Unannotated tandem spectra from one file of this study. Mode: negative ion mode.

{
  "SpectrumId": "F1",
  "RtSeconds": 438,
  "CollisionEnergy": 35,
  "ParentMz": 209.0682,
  "peaks": [[194.0178,100]]
}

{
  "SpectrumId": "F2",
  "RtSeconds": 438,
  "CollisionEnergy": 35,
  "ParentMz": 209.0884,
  "peaks": [[194.0069,100]]
}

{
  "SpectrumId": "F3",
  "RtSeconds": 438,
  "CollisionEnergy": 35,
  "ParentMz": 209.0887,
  "peaks": [[194.0406,100]]
}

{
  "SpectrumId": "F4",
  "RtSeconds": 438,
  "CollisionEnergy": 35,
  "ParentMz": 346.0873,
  "peaks": [[132.0582,9],[133.0271,4],[146.0385,3],[148.0545,3],[153.0316,4],[155.0110,49],[160.0558,10],[172.0569,9],[202.0704,4],[214.0691,4],[215.0377,12],[224.0542,33],[228.0494,5],[230.0651,3],[238.0714,6],[256.0474,7],[268.0481,3],[286.0604,10],[300.0771,6],[310.0627,4],[328.0746,100],[329.0789,12]]
}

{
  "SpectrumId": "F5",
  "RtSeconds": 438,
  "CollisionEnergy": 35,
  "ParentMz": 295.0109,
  "peaks": [[96.9596,3],[124.0069,5],[175.0607,100],[176.0641,5],[206.0431,4],[233.0098,8],[234.9888,4],[276.0545,3],[276.9991,2]]
}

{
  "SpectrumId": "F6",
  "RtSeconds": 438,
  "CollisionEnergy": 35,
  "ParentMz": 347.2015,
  "peaks": [[113.0322,36],[129.0286,12],[157.0262,31],[175.0385,9],[200.0156,6],[213.1666,5],[217.9904,7],[219.1239,7],[245.1023,6],[246.1059,10],[287.1741,6],[296.1140,26],[310.9320,8],[311.9821,10],[312.0012,9],[314.1263,22],[329.0756,5],[329.1887,100],[330.0572,6],[330.1048,11],[330.1925,13],[333.1502,9]]
}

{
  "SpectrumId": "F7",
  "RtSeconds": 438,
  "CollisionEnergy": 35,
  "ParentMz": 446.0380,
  "peaks": [[172.9907,4],[175.0240,4],[242.0125,13],[254.8562,4],[267.9469,4],[268.0199,5],[268.8326,6],[270.8284,7],[326.0177,7],[326.0878,100],[327.0712,6],[327.0911,10],[365.9681,4],[377.7965,7],[379.0903,16],[399.9080,9],[401.8678,8],[402.8175,6],[409.9888,4],[428.1581,8],[428.1936,12],[429.0129,8]]
}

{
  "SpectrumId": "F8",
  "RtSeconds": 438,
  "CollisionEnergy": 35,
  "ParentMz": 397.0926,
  "peaks": [[218.8935,7],[221.0449,10],[254.8559,100],[260.8728,9],[267.0978,19],[277.0018,7],[278.0154,9],[278.0698,19],[300.0518,9],[316.9648,14],[316.9943,7],[317.9421,7],[328.9293,67],[329.9313,8],[350.9108,29],[351.0028,17],[351.9181,12],[352.0690,17],[352.9268,90],[353.0720,10],[353.9284,8],[369.9216,8]]
}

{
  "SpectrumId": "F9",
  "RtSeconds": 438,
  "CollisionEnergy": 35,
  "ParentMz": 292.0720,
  "peaks": [[224.0775,100],[225.0813,8],[246.0617,13],[247.9333,2]]
}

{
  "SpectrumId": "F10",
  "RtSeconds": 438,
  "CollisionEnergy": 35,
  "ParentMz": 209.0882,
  "peaks": [[124.0635,4],[194.0628,100]]
}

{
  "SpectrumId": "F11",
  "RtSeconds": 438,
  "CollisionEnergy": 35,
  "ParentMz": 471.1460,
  "peaks": [[224.0763,100],[224.0799,22],[225.0800,8],[246.0604,13],[246.0640,3],[247.0844,2],[321.0994,14],[321.1028,3],[369.1152,2],[381.9896,2]]
}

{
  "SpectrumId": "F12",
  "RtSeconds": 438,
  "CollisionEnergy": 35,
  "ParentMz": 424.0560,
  "peaks": [[172.9909,19],[175.0241,13],[227.9967,16],[247.9648,100],[248.9679,28],[253.0460,11],[262.9881,12],[263.9912,11],[264.9676,15],[304.9986,18],[306.0013,20],[306.9781,11],[328.9290,16],[337.9507,31],[349.9916,13],[363.9754,15],[377.9264,64],[378.9971,21],[380.0016,43],[380.8353,11],[395.9368,19],[405.0798,14]]
}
